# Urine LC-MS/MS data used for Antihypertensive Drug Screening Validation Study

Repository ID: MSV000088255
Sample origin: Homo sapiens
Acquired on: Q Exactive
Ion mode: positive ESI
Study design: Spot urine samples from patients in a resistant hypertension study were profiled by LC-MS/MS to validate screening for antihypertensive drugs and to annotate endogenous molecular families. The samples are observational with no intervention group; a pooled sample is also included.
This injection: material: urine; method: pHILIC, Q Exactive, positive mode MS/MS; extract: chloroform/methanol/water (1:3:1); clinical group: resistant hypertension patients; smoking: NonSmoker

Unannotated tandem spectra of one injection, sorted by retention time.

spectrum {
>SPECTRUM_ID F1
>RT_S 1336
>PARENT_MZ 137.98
(56.5328 385)
(57.5333 391)
(59.1532 358)
(77.3240 403)
(95.0679 999)
(95.7414 596)
(96.9569 748)
(128.6727 468)
(129.3050 454)
(129.4991 396)
}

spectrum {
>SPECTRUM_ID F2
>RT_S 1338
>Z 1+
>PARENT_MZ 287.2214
(53.0023 91)
(55.0546 154)
(56.9761 20)
(69.0699 997)
(111.1173 999)
(121.1240 22)
(233.8873 22)
}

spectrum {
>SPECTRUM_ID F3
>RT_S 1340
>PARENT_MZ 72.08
(53.0389 7)
(55.0547 260)
(56.0497 12)
(57.0578 136)
(66.0243 5)
(72.0810 999)
}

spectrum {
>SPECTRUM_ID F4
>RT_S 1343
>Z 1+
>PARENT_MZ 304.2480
(53.0027 60)
(55.0547 128)
(67.0544 21)
(69.0700 689)
(83.0851 25)
(111.1164 999)
(199.1685 131)
}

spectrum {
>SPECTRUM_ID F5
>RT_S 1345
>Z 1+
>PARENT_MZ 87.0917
(53.0390 101)
(58.0655 70)
(70.0649 999)
(87.0918 164)
}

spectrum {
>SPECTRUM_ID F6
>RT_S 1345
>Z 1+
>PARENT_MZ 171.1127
(55.0543 57)
(57.0575 105)
(72.0445 135)
(84.0802 77)
(89.0707 76)
(108.0805 108)
(111.0920 84)
(125.1077 999)
(154.0867 30)
(171.1135 830)
}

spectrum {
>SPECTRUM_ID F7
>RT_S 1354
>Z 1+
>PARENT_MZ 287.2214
(53.0026 38)
(55.0544 154)
(69.0700 934)
(89.0595 23)
(111.1164 999)
(127.0981 25)
(152.9644 25)
(188.7876 24)
(199.1712 27)
(204.0500 23)
}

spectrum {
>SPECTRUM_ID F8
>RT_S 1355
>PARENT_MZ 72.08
(53.0389 7)
(55.0547 270)
(56.0497 21)
(57.0574 146)
(72.0810 999)
}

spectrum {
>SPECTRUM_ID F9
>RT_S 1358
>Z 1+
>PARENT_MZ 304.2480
(53.0024 61)
(55.0544 104)
(69.0700 720)
(83.0851 22)
(111.1164 999)
(199.1683 112)
}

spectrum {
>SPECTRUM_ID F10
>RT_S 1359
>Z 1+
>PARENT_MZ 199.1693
(53.0024 89)
(55.0547 154)
(69.0700 999)
(83.0858 24)
(111.1163 678)
(171.0880 23)
}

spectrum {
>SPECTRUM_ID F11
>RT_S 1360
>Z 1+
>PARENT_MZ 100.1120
(51.9346 28)
(55.0547 342)
(57.0541 24)
(58.0290 33)
(59.9434 28)
(72.0810 339)
(83.0851 51)
(100.1124 999)
}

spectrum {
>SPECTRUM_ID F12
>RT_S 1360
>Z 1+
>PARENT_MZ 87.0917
(53.0390 109)
(58.0656 71)
(70.0650 999)
(87.0920 157)
}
